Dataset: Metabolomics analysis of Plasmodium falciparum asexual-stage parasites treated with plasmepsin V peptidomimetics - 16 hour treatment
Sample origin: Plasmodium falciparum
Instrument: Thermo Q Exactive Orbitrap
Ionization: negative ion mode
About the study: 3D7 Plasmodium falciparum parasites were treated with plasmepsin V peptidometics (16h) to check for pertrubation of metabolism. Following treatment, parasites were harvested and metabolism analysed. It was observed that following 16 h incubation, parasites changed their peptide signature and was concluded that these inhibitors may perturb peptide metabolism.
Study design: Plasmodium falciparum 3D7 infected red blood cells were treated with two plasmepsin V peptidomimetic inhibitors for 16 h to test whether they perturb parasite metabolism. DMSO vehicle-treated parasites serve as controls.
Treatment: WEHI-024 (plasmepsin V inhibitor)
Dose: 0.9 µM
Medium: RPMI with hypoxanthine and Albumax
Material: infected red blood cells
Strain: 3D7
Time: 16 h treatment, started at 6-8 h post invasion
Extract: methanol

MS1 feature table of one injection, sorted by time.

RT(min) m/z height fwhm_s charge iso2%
15.79 362.861 1.5e5 58 - -
15.79 625.665 1.4e5 14 - -
15.79 726.621 5.6e4 7 - -
15.79 663.623 5.4e4 13 - -
15.81 236.907 1.0e5 12 - -
15.81 713.600 9.0e4 6 - -
15.81 578.682 7.6e4 15 - -
15.81 936.557 6.5e4 19 - -
15.82 116.951 2.2e5 21 - -
15.82 160.935 1.5e5 67 - -
15.82 874.558 1.2e5 32 - -
15.82 852.511 1.1e5 6 - -
15.84 117.963 3.0e5 90 - -
15.84 160.960 1.4e5 6 - -
15.84 775.600 7.1e4 4 - -
15.85 244.893 5.6e4 9 - -
15.87 623.678 6.9e4 7 - -
15.89 543.696 9.7e4 6 - -
15.89 642.658 5.8e4 7 - -
15.90 224.166 1.6e5 136 - -
15.90 662.634 7.6e4 6 - -
15.90 643.652 6.9e4 6 - -
15.90 772.621 5.8e4 5 - -
15.92 548.659 2.3e5 10 - -
15.92 672.664 1.9e5 47 - -
15.92 610.664 1.7e5 39 1 -
15.92 750.574 9.4e4 5 - -
15.92 748.581 8.9e4 10 - -
15.92 886.499 8.0e4 4 - -
15.92 593.675 7.6e4 3 - -
15.92 592.678 7.3e4 5 - -
15.92 114.936 6.4e4 7 - -
15.93 466.716 2.4e5 24 - -
15.93 648.624 1.6e5 11 - -
15.93 710.621 1.5e5 9 - -
15.93 550.660 1.4e5 7 - -
15.93 848.537 6.6e4 7 - -
15.93 428.762 5.4e4 4 - -
15.95 572.707 2.3e5 26 - -
15.95 468.715 1.3e5 10 - -
15.95 384.771 1.1e5 19 - -
15.95 355.014 9.6e4 9 - -
15.95 158.025 8.4e4 7 - -
15.96 679.505 1.2e5 56 - -
15.96 134.931 5.4e4 13 - -
15.98 334.838 2.0e5 16 - -
15.98 434.794 1.9e5 19 - -
15.98 474.752 1.9e5 15 - -
15.98 746.597 1.1e5 27 - -
15.98 512.706 9.4e4 14 - -
15.98 310.794 8.7e4 17 - -
15.98 96.976 7.7e4 8 - -
15.98 197.929 7.5e4 13 - -
15.98 366.759 7.0e4 16 - -
15.98 884.511 6.5e4 12 - -
16.00 317.058 2.3e5 13 - -
16.00 856.507 8.1e4 13 - -
16.00 174.918 8.0e4 14 - -
16.00 388.781 7.9e4 9 - -
16.00 615.643 6.7e4 4 - -
16.01 254.845 2.6e5 11 - -
16.01 412.747 2.5e5 22 - -
16.01 620.616 2.2e5 13 - -
16.01 116.975 1.6e5 5 - -
16.01 538.669 1.2e5 11 - -
16.01 154.934 1.2e5 13 - -
16.01 290.849 1.1e5 11 - -
16.01 366.779 1.1e5 11 - -
16.01 208.894 1.0e5 18 - -
16.01 794.515 9.3e4 10 - -
16.01 346.770 8.7e4 12 - -
16.01 756.560 8.0e4 9 - -
16.01 504.691 8.0e4 18 - -
16.01 682.618 7.8e4 9 - -
16.01 387.118 6.3e4 13 - -
16.01 356.999 5.5e4 9 - -
16.01 312.811 5.3e4 9 - -
16.03 508.726 3.2e5 15 - -
16.03 136.924 2.8e5 14 - -
16.03 546.681 2.4e5 19 - -
16.03 482.703 2.3e5 12 - -
16.03 504.768 1.8e5 8 - -
16.03 582.658 1.8e5 12 - -
16.03 502.692 1.8e5 17 - -
16.03 292.923 1.7e5 9 - -
16.03 542.724 1.7e5 7 - -
16.03 466.813 1.6e5 7 - -
16.03 410.770 1.6e5 9 - -
16.03 754.570 1.0e5 10 - -
16.03 208.903 1.0e5 11 - -
16.03 333.059 1.0e5 11 - -
16.03 506.747 9.0e4 9 - -
16.03 716.610 8.9e4 8 - -
16.03 136.999 8.3e4 13 - -
16.03 792.526 6.9e4 9 - -
16.03 678.657 6.9e4 7 - -
16.03 640.698 6.5e4 8 - -
16.03 261.137 6.4e4 8 - -
16.05 330.802 3.0e5 17 - -
16.05 178.915 2.7e5 12 - -
16.05 236.881 2.4e5 21 - -
16.05 234.899 2.4e5 11 - -
16.05 580.680 2.1e5 11 - -
16.05 618.637 1.8e5 11 - -
16.05 656.592 1.6e5 10 - -
16.05 370.834 1.2e5 7 - -
16.05 290.803 1.2e5 12 - -
16.05 586.636 1.2e5 20 - -
16.05 622.614 1.2e5 11 - -
16.05 98.974 1.2e5 12 - -
16.05 428.856 1.0e5 8 - -
16.05 658.588 9.3e4 8 - -
16.05 820.531 8.8e4 12 - -
16.05 157.941 8.7e4 8 - -
16.05 532.686 8.5e4 6 - -
16.05 830.483 8.1e4 9 - -
16.05 256.864 7.9e4 9 - -
16.05 832.480 7.7e4 6 - -
16.05 652.610 7.7e4 6 - -
16.05 317.147 7.4e4 10 - -
16.05 161.046 7.1e4 14 - -
16.05 160.931 6.9e4 15 - -
16.05 996.410 6.3e4 12 - -
16.05 602.745 5.8e4 5 - -
16.05 174.947 5.6e4 5 - -
16.06 134.047 2.7e5 20 - -
16.06 544.701 1.2e5 13 - -
16.06 713.475 1.1e5 17 - -
16.06 720.573 1.0e5 10 - -
16.06 276.834 9.0e4 8 - -
16.06 484.702 8.8e4 10 - -
16.06 686.593 8.4e4 7 - -
16.06 858.498 7.1e4 11 - -
16.06 96.961 6.7e4 11 - -
16.06 665.623 6.3e4 10 - -
16.06 653.606 5.5e4 9 - -
16.06 373.798 5.3e4 11 - -
16.08 584.637 1.9e5 19 - -
16.08 116.973 1.8e5 4 - -
16.08 213.908 1.6e5 13 - -
16.08 448.726 1.3e5 15 - -
16.08 160.972 1.2e5 7 - -
16.08 96.980 9.5e4 12 - -
16.08 96.976 7.9e4 9 - -
16.08 966.418 7.8e4 5 - -
16.08 96.957 7.8e4 7 - -
16.08 160.923 7.8e4 6 - -
16.08 708.641 7.5e4 5 - -
16.08 782.573 7.2e4 14 - -
16.08 113.024 6.9e4 10 - -
16.08 608.683 6.6e4 15 - -
16.08 722.563 6.4e4 13 - -
16.08 958.446 6.4e4 11 - -
16.09 646.640 1.4e5 22 1 -
16.09 784.558 1.0e5 24 - -
16.09 560.687 5.8e4 18 - -
16.09 312.831 5.6e4 15 - -
16.11 578.676 6.4e4 7 - -
16.12 294.179 6.0e4 7 - -
16.12 237.124 5.6e4 11 - -
16.12 227.202 5.5e4 11 - -
16.14 748.581 1.3e5 54 - -
16.14 650.614 1.0e5 25 - -
16.14 822.521 7.1e4 21 - -
16.16 786.546 7.9e4 14 - -
16.16 492.724 6.4e4 6 - -
16.17 684.599 1.2e5 13 - -
16.17 169.098 5.6e4 16 - -
16.17 105.936 5.6e4 9 - -
16.19 445.053 3.4e5 14 - -
16.19 101.024 1.8e5 16 - -
16.19 116.953 1.2e5 15 - -
16.19 483.009 8.4e4 11 - -
16.19 848.540 7.2e4 11 - -
16.19 642.658 6.1e4 16 - -
16.19 697.613 5.7e4 4 - -
16.19 543.697 5.6e4 7 - -
16.19 630.645 5.2e4 9 - -
16.20 116.974 1.9e5 23 - -
16.20 160.973 1.4e5 15 - -
16.20 432.737 1.1e5 44 - -
16.20 886.495 5.5e4 11 - -
16.22 648.620 1.4e5 26 1 -
16.22 160.935 1.0e5 26 - -
16.22 116.971 9.3e4 23 - -
16.22 624.672 6.7e4 37 - -
16.22 160.968 6.2e4 14 - -
16.22 96.981 5.6e4 4 - -
16.24 116.976 1.6e5 6 - -
16.24 160.976 1.1e5 7 - -
16.24 182.970 9.1e4 13 - -
16.24 437.777 6.5e4 21 - -
16.25 611.661 7.0e4 20 - -
16.25 924.457 5.7e4 17 - -
16.25 749.583 5.4e4 4 - -
16.27 710.621 1.3e5 48 - -
16.27 182.931 7.2e4 40 - -
16.27 392.783 6.8e4 21 - -
16.27 593.673 6.3e4 16 - -
16.29 289.033 2.6e5 18 1 -
16.29 661.639 5.7e4 14 - -
16.30 116.943 1.5e5 8 - -
16.32 636.688 2.1e5 49 - -
16.32 239.017 9.9e4 13 - -
16.32 711.618 5.3e4 15 - -
16.33 116.952 1.2e5 32 - -
16.33 592.677 7.5e4 14 - -
16.35 476.726 1.2e5 47 - -
16.37 512.683 1.8e5 48 - -
16.37 319.044 1.3e5 24 - -
16.37 576.684 1.0e5 39 - -
16.37 260.125 7.3e4 12 - -
16.37 573.699 5.6e4 35 - -
16.38 674.647 2.0e5 45 - -
16.38 574.687 1.6e5 43 - -
16.38 269.088 1.1e5 16 - -
16.38 542.699 6.3e4 17 - -
16.40 712.607 1.2e5 46 1 -
16.40 514.681 1.2e5 42 - -
16.40 736.645 1.1e5 34 - -
16.41 474.726 2.1e5 56 - -
16.41 523.718 7.6e4 21 - -
16.41 812.563 7.4e4 41 - -
16.41 912.524 7.0e4 9 - -
16.41 814.556 5.5e4 16 - -
16.45 676.643 1.1e5 44 - -
16.45 810.579 6.2e4 17 - -
16.46 133.023 7.2e4 15 - -
16.46 698.689 5.3e4 36 - -
16.48 170.970 1.2e5 14 - -
16.48 774.607 8.9e4 36 1 -
16.48 505.734 7.8e4 7 - -
16.48 524.713 7.0e4 36 - -
16.48 850.524 6.8e4 30 - -
16.48 643.651 6.5e4 30 - -
16.48 575.689 6.5e4 24 - -
16.48 623.677 6.3e4 13 - -
16.48 198.924 6.2e4 8 - -
16.48 675.647 5.6e4 31 - -
16.49 614.641 9.7e4 37 - -
16.49 97.984 5.6e4 19 - -
16.51 160.975 1.3e5 7 - -
16.51 160.927 1.0e5 12 - -
16.51 203.067 6.8e4 13 - -
16.51 693.631 5.9e4 19 1 -
16.53 868.297 6.1e4 20 - -
16.54 738.643 5.7e4 45 - -
16.54 836.603 5.2e4 20 - -
16.56 638.686 1.2e5 47 - -
16.56 612.642 1.2e5 37 1 -
16.56 714.599 9.0e4 29 - -
16.56 650.604 7.8e4 30 - -
16.58 625.668 5.2e4 24 - -
16.59 116.952 8.8e4 13 - -
16.59 160.973 6.5e4 13 - -
16.59 655.670 5.2e4 21 - -
16.61 603.004 1.7e5 15 1 7
16.61 652.600 5.3e4 10 - -
16.63 116.952 6.8e4 18 - -
16.64 289.116 7.0e4 13 - -
16.66 261.028 1.7e5 16 - -
16.66 282.021 1.1e5 14 2 -
16.71 116.943 7.6e4 6 - -
16.72 202.120 8.9e4 18 - -
16.81 116.974 6.0e4 20 - -
16.87 189.052 9.7e4 13 - -
16.89 742.070 1.9e5 15 1 8
16.89 349.054 5.8e4 22 - -
16.99 176.936 7.0e4 15 - -
17.00 316.969 7.5e4 17 - -
17.02 425.081 2.6e5 14 1 11
17.02 359.120 6.6e4 11 - -
17.04 279.013 1.1e5 16 - -
17.04 161.046 7.8e4 20 - -
17.04 354.925 6.9e4 15 - -
17.05 454.880 5.9e4 13 - -
17.14 276.854 9.9e4 68 - -
17.15 358.799 7.6e4 63 - -
17.19 420.801 6.1e4 59 - -
17.24 90.971 1.8e5 59 - -
17.25 212.992 2.4e5 14 1 7
17.25 169.986 8.8e4 13 - -
17.25 350.905 8.7e4 14 - -
17.25 1030.350 7.7e4 15 1 -
17.25 320.844 7.0e4 75 - -
17.25 312.949 6.3e4 13 - -
17.25 386.881 5.5e4 13 - -
17.27 94.981 3.0e5 106 - -
17.27 268.959 9.2e4 14 - -
17.27 348.926 5.8e4 13 - -
17.29 152.987 5.4e4 16 - -
17.34 413.978 5.7e4 12 - -
17.35 241.012 2.0e5 15 1 -
17.35 488.309 1.2e5 94 - -
17.35 376.023 1.1e5 14 1 15
17.35 354.819 6.1e4 81 - -
17.37 90.971 2.1e5 8 - -
17.43 725.013 1.3e5 13 1 33
17.43 713.477 6.1e4 25 1 42
17.45 687.057 2.0e5 12 1 28
17.45 489.305 1.5e5 87 1 -
17.45 747.079 7.2e4 13 1 30
17.45 822.989 6.6e4 12 1 50
17.47 785.035 7.6e4 13 - -
17.50 709.125 5.5e4 13 1 -
17.52 394.773 6.3e4 71 - -
17.55 254.863 3.0e5 67 - -
17.57 90.971 2.3e5 9 - -
17.60 317.147 7.4e4 14 - -
17.62 222.942 7.9e4 21 - -
17.62 356.821 6.6e4 57 - -
17.62 203.104 6.4e4 14 - -
17.63 256.864 1.8e5 55 - -
17.63 328.795 7.8e4 43 - -
17.70 336.810 7.6e4 20 - -
17.70 376.801 5.3e4 48 - -
17.72 290.840 1.5e5 44 - -
17.72 232.903 1.3e5 52 - -
17.74 312.820 5.7e4 48 - -
17.75 200.942 7.9e4 64 - -
17.75 292.842 7.0e4 35 - -
17.77 208.894 2.7e5 55 - -
17.80 326.817 5.9e4 38 - -
17.82 261.073 5.6e4 20 - -
17.82 96.960 5.3e4 8 - -
17.84 138.942 1.3e5 87 - -
17.84 247.057 1.2e5 13 1 -
17.90 270.850 8.2e4 48 - -
17.94 174.918 1.5e5 54 - -
17.95 240.891 6.1e4 39 - -
17.97 216.929 6.5e4 48 - -
17.99 238.889 2.0e5 55 - -
17.99 236.874 5.4e4 46 - -
18.00 204.914 9.3e4 52 - -
18.00 96.960 8.6e4 5 - -
18.02 505.989 1.2e5 89 - -
18.04 274.866 1.1e5 45 - -
18.07 194.947 1.1e5 82 - -
18.07 308.842 5.9e4 44 - -
18.12 272.864 1.1e5 52 - -
18.12 226.895 8.2e4 43 - -
18.16 174.947 7.6e4 62 - -
18.17 90.971 3.3e5 47 - -
18.19 192.920 1.4e5 47 - -
18.19 88.988 8.1e4 5 - -
18.21 96.960 3.3e5 9 - -
18.24 166.975 2.1e5 15 1 -
18.24 254.875 6.4e4 39 - -
18.34 190.883 5.4e4 51 - -
18.42 275.018 6.9e4 21 - -
18.44 90.971 3.3e5 20 - -
18.44 166.023 8.7e4 299 - -
18.46 541.324 1.5e5 19 1 -
18.53 376.044 1.6e5 15 - -
18.53 96.957 1.1e5 13 - -
18.56 392.012 1.8e5 14 - -
18.56 604.070 1.5e5 15 1 -
18.56 388.935 6.8e4 14 - -
18.58 775.468 2.0e5 21 1 15
18.58 176.527 1.7e5 13 2 -
18.58 186.965 6.6e4 23 - -
18.58 527.932 6.2e4 14 - -
18.58 625.904 6.1e4 11 - -
18.59 452.029 2.4e5 13 - -
18.59 489.982 1.9e5 14 1 18
18.59 474.011 1.4e5 13 - -
18.59 511.963 7.9e4 14 1 -
18.59 609.935 6.8e4 14 1 22
18.59 282.953 5.8e4 13 - -
18.61 587.951 8.7e4 13 1 22
18.61 200.987 8.3e4 42 - -
18.63 571.980 5.2e4 12 - -
18.64 129.020 7.4e4 16 - -
18.66 196.924 2.7e5 11 - -
18.66 173.009 2.2e5 14 1 -
18.66 138.971 1.9e5 24 - -
18.66 196.932 5.2e4 12 - -
18.68 134.916 2.7e5 41 - -
18.69 174.938 1.7e5 17 - -
18.69 330.843 1.3e5 10 - -
18.69 174.909 9.9e4 54 - -
18.69 270.830 7.3e4 17 - -
18.69 308.047 6.9e4 22 - -
18.69 450.801 6.1e4 12 - -
18.69 466.772 5.7e4 13 - -
18.71 118.942 2.8e5 37 - -
18.71 232.874 1.9e5 16 - -
18.71 323.128 1.2e5 18 - -
18.71 226.886 1.2e5 47 - -
18.71 98.956 1.1e5 19 - -
18.71 352.832 8.6e4 13 - -
18.71 254.856 8.2e4 14 - -
18.71 314.877 6.8e4 10 - -
18.76 192.910 1.9e5 130 - -
18.76 274.854 5.9e4 35 - -
18.78 208.884 1.3e5 67 - -
18.78 216.919 1.3e5 71 - -
18.78 158.935 7.0e4 52 - -
18.79 116.929 1.2e5 321 - -
19.01 90.971 3.5e5 8 - -
